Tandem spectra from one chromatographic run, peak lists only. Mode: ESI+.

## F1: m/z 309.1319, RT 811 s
# ProductMz	norm. int. [%]
90.976	13
95.086	6
140.903	9
163.003	7
183.102	9
184.888	10
217.900	8
252.121	7
252.874	10
257.037	7
269.089	13
309.131	100

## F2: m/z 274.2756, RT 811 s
# ProductMz	norm. int. [%]
80.942	6
82.025	4
88.077	4
133.929	6
142.023	6
158.097	4
161.083	4
173.089	6
190.905	8
202.087	4
205.135	3
213.086	7
216.078	3
224.106	4
226.091	5
228.219	4
229.091	4
234.041	5
249.897	3
251.864	5
255.985	6
256.138	12
256.237	4
256.268	3
269.872	4
274.275	100

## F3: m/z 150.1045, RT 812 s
# ProductMz	norm. int. [%]
80.948	29
108.057	10
124.052	7
134.071	13
146.938	13
150.104	100

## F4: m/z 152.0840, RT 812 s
# ProductMz	norm. int. [%]
82.944	11
83.061	13
95.061	9
110.074	13
124.084	22
129.993	13
133.075	22
134.092	12
152.086	100

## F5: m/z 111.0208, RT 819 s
# ProductMz	norm. int. [%]
79.001	11
88.005	35
91.008	7
97.010	100
98.007	16
98.088	7
99.010	8
100.010	20
106.014	58
107.014	7
108.098	7
109.019	33

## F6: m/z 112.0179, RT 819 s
# ProductMz	norm. int. [%]
88.004	4
97.010	100
98.008	42
100.011	7
101.009	6
103.063	6
106.013	53
107.011	14
109.018	14
109.996	4
110.018	4

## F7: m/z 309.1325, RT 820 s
# ProductMz	norm. int. [%]
90.978	14
138.903	5
140.903	13
240.970	5
242.049	5
242.840	9
249.251	7
254.217	7
263.063	5
264.119	6
264.884	3
269.910	5
282.158	7
290.937	5
307.157	4
307.195	7
309.132	100

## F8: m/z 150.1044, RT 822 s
# ProductMz	norm. int. [%]
82.944	27
107.967	12
108.054	10
109.059	5
124.077	10
132.101	10
133.042	10
133.085	14
133.934	16
142.855	9
150.102	100

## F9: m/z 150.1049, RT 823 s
# ProductMz	norm. int. [%]
80.947	50
98.071	8
109.050	7
110.063	8
116.974	8
134.071	16
134.095	6
135.101	8
148.119	8
150.102	100

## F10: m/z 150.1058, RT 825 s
# ProductMz	norm. int. [%]
80.947	16
82.946	37
108.905	8
109.080	8
132.972	7
133.081	12
133.104	7
133.927	6
135.057	7
135.083	6
139.973	9
150.102	100

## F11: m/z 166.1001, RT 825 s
# ProductMz	norm. int. [%]
84.045	10
107.060	11
119.974	12
123.090	12
124.087	67
125.083	35
138.974	11
139.050	8
147.097	15
166.098	100

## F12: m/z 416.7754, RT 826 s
# ProductMz	norm. int. [%]
80.948	100
90.979	11
166.062	8
168.982	14
176.064	11
184.887	9
190.901	20
216.928	22
237.116	8
247.860	11
247.883	12
248.867	19
253.081	9
283.042	8
290.966	9
371.791	6
385.743	12
391.086	8
415.003	5
415.227	8

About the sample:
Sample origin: Citrus sinensis
Acquired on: maXis 4G
Preparation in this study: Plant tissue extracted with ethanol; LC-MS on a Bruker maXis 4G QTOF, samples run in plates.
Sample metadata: health: Survivor; material: Leaf; strain: Hamlin; genotype: rootstock: Swingle; hlb disease rating: 1
Project: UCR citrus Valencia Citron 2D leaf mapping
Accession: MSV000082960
